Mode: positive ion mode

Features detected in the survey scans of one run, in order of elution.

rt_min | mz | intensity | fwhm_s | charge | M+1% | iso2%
18.09 | 147.973 | 6.0e1 | 5 | - | - | -
18.09 | 256.888 | 4.8e1 | 3 | - | - | -
18.10 | 303.888 | 4.1e1 | 8 | - | - | -
18.12 | 156.970 | 4.9e1 | 3 | - | - | -
18.13 | 304.895 | 4.4e1 | 7 | - | - | -
18.14 | 275.887 | 3.5e1 | 3 | - | - | -
18.17 | 276.892 | 3.7e1 | 3 | - | - | -
18.21 | 111.972 | 7.4e1 | 11 | - | - | -
18.21 | 145.930 | 3.3e1 | 6 | - | - | -
18.27 | 139.965 | 6.0e1 | 9 | - | - | -
18.29 | 246.865 | 1.0e2 | 12 | - | - | -
18.29 | 115.967 | 3.8e1 | 4 | - | - | -
18.29 | 112.959 | 3.5e1 | 6 | - | - | -
18.35 | 145.933 | 4.6e1 | 19 | - | - | -
18.39 | 258.885 | 6.9e1 | 2 | - | - | -
18.39 | 287.887 | 3.7e1 | 6 | - | - | -
18.42 | 159.971 | 5.7e1 | 10 | - | - | -
18.47 | 145.933 | 4.1e1 | 4 | - | - | -
18.50 | 182.978 | 5.0e1 | 6 | - | - | -
18.59 | 139.970 | 4.4e1 | 3 | - | - | -
18.60 | 258.888 | 3.9e1 | 5 | - | - | -
18.63 | 145.933 | 4.9e1 | 8 | - | - | -
18.67 | 159.969 | 3.7e1 | 5 | - | - | -
18.68 | 246.866 | 3.8e1 | 8 | - | - | -
18.76 | 142.964 | 3.4e1 | 14 | - | - | -
18.76 | 258.881 | 3.4e1 | 4 | - | - | -
18.83 | 130.968 | 5.2e1 | 31 | - | - | -
18.83 | 139.967 | 3.5e1 | 10 | - | - | -
18.91 | 145.933 | 5.2e1 | 14 | - | - | -
18.95 | 146.941 | 5.2e1 | 12 | - | - | -
19.09 | 143.964 | 5.4e1 | 5 | - | - | -
19.16 | 145.935 | 5.6e1 | 10 | - | - | -
19.18 | 163.942 | 3.7e1 | 17 | - | - | -
19.19 | 146.938 | 5.2e1 | 10 | - | - | -
19.20 | 146.941 | 4.1e1 | 8 | - | - | -
19.25 | 163.945 | 3.2e1 | 11 | - | - | -
19.25 | 130.971 | 4.1e1 | 7 | - | - | -
19.28 | 145.931 | 5.2e1 | 11 | - | - | -
19.31 | 146.941 | 5.2e1 | 11 | - | - | -
19.32 | 107.950 | 3.9e1 | 4 | - | - | -
